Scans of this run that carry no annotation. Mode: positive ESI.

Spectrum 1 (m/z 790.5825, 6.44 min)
High (over 50%): 184.0697. Mid (10 to 50%): 115.0707	117.0853	142.8396	155.0072	175.1278	185.0770	233.1848	605.5492	606.5490.

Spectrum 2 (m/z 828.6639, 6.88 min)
High (over 50%): 184.0701. Mid (10 to 50%): 108.0383	334.7280	498.2570	520.0608	551.5202	565.4991	627.7030	659.6261	789.9803.

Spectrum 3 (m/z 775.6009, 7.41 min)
High (over 50%): 184.0707. Mid (10 to 50%): 86.0899	123.1107	175.0919	185.0873	265.2518	394.2580	423.3418	486.3836	565.7599.

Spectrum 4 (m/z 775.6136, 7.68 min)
High (over 50%): 184.0713. Mid (10 to 50%): 86.0934	99.0740	185.0724	186.0889	232.0750	633.5714	773.5400	775.6166. Low (up to 10%): 116.1552.

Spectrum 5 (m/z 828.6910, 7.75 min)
High (over 50%): 184.0711. Mid (10 to 50%): 185.0734	186.0728	291.2219	366.1324	551.4991	552.5156	810.6734. Low (up to 10%): 59.0088	739.4445.

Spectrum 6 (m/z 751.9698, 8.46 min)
High (over 50%): 184.0697. Mid (10 to 50%): 126.0527	138.0471	204.0813	577.5166	607.5456	725.5606	748.6017	749.5637	749.6121.

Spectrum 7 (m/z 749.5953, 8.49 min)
High (over 50%): 184.0701. Mid (10 to 50%): 605.5478	606.5499	607.5505. Low (up to 10%): 341.2917	375.2182	577.5287	604.5315	709.5132	746.5764.

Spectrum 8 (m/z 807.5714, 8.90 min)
High (over 50%): 184.0704. Mid (10 to 50%): 749.5162	804.5578	805.5554	807.5662. Low (up to 10%): 130.0548	185.0771	621.5445	733.3917	747.5009.

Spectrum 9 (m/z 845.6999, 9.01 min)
High (over 50%): 184.0695. Mid (10 to 50%): 185.0744	305.9714. Low (up to 10%): 124.9980	145.8659	661.6086	782.5621	784.5626	843.7156	845.6981.

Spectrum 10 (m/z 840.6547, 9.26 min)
High (over 50%): 184.0694. Mid (10 to 50%): 185.0773	207.9977	264.2602	409.2232	577.5249	659.5977	782.5632	783.5763	838.6414.

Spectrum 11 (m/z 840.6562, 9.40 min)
High (over 50%): 184.0702. Mid (10 to 50%): 185.0717	297.0986. Low (up to 10%): 178.1189	279.0840	579.5342	656.5980	782.5632	783.5762	838.6250.

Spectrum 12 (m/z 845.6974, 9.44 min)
High (over 50%): 184.0701. Mid (10 to 50%): 185.0761	782.5729	784.5748. Low (up to 10%): 87.0386	205.1119	599.5079	723.4853	725.5148	783.5702.

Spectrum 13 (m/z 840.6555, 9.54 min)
High (over 50%): 184.0698. Mid (10 to 50%): 239.2374	279.0843	297.0948	780.5816	782.5662	836.5995. Low (up to 10%): 298.7436	580.5373	659.5916.

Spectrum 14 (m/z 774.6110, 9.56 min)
High (over 50%): 184.0701. Mid (10 to 50%): 185.0782	633.5875. Low (up to 10%): 86.0916	124.9971	146.9786	152.8849	186.0770	599.5047	629.5508.

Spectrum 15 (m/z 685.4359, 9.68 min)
High (over 50%): 685.4332. Mid (10 to 50%): 95.0785	115.0695	184.0636	185.0791	282.2714	317.2051	454.3157	496.2713	617.5123.

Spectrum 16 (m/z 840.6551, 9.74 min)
High (over 50%): 184.0703. Mid (10 to 50%): 173.1540	178.0952	279.0821	297.0952	305.9712	409.2153	578.5306	782.5900	783.5618.

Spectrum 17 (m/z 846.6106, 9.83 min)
High (over 50%): 184.0703. Mid (10 to 50%): 185.0724	659.6005	846.6148. Low (up to 10%): 104.1011	143.1107	184.1173	299.2935	409.2187	663.6144.

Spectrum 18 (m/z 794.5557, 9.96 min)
High (over 50%): 184.0699	651.5309	725.5498. Mid (10 to 50%): 185.0677	542.4868	606.5452	653.5470	666.4856	726.5506	727.5661.

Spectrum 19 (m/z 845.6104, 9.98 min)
High (over 50%): 184.0690	845.6079. Mid (10 to 50%): 297.0926	298.0974	605.5397	661.6245	725.5634	780.5449	781.5413	842.6328.

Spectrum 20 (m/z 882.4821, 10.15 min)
High (over 50%): 283.0140	305.9786. Mid (10 to 50%): 111.1100	146.9751	184.0723	267.9883	603.5250	725.5315	880.4705	882.4918.

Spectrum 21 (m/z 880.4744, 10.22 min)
High (over 50%): 305.9773. Mid (10 to 50%): 283.9910	306.0185	306.9809	307.0775	603.5297	725.5588	726.5479	756.5543	880.4691.

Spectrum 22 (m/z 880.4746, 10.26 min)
High (over 50%): 305.9785. Mid (10 to 50%): 261.0687	283.0122	289.9849	306.9753	307.0822	577.5117	577.6084	603.5311	880.4670.

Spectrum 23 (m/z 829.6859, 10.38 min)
High (over 50%): 184.0697. Mid (10 to 50%): 264.2644	630.6258	631.6019	631.6304	632.6412	648.4948	648.6329. Low (up to 10%): 265.2694	331.7231.

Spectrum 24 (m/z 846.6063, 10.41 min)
High (over 50%): 184.0717	780.5496	781.5496. Mid (10 to 50%): 185.0694	279.0830	297.0922	575.5173	782.5590	788.5123	846.6137.

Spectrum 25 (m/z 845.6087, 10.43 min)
High (over 50%): 845.6124. Mid (10 to 50%): 184.0714	279.0837	280.0900	297.0915	512.2657	701.6149	721.4570	721.4930	780.5494.

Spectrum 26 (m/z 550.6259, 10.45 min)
High (over 50%): 550.6248. Mid (10 to 50%): 132.1008	196.1300	225.2303	252.2658	264.2607	278.2910	282.2753	295.8981	341.1558.

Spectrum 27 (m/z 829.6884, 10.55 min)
High (over 50%): 184.0708	305.9805. Mid (10 to 50%): 185.0731	264.2687	648.6317	649.6320	650.6248	762.5046	810.6703	812.6805.

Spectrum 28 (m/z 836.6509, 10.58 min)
High (over 50%): 184.0701. Mid (10 to 50%): 207.9891	267.9129	279.0838	340.1031	409.2347	597.4896	780.5482	781.5965	836.6519.

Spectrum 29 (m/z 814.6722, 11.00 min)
High (over 50%): 184.0695. Mid (10 to 50%): 185.0800	252.2608	264.2675	313.0898	370.3605	604.5927	616.5969	617.5986	634.6136.

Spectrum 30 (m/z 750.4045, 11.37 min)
High (over 50%): 253.0676	709.3796	710.3795	711.3781. Mid (10 to 50%): 163.0758	181.0450	184.0693	271.0777	308.2918	617.4929.

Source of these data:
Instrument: maXis
Sample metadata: run type: blank
Project: 3D WinCF Tubes
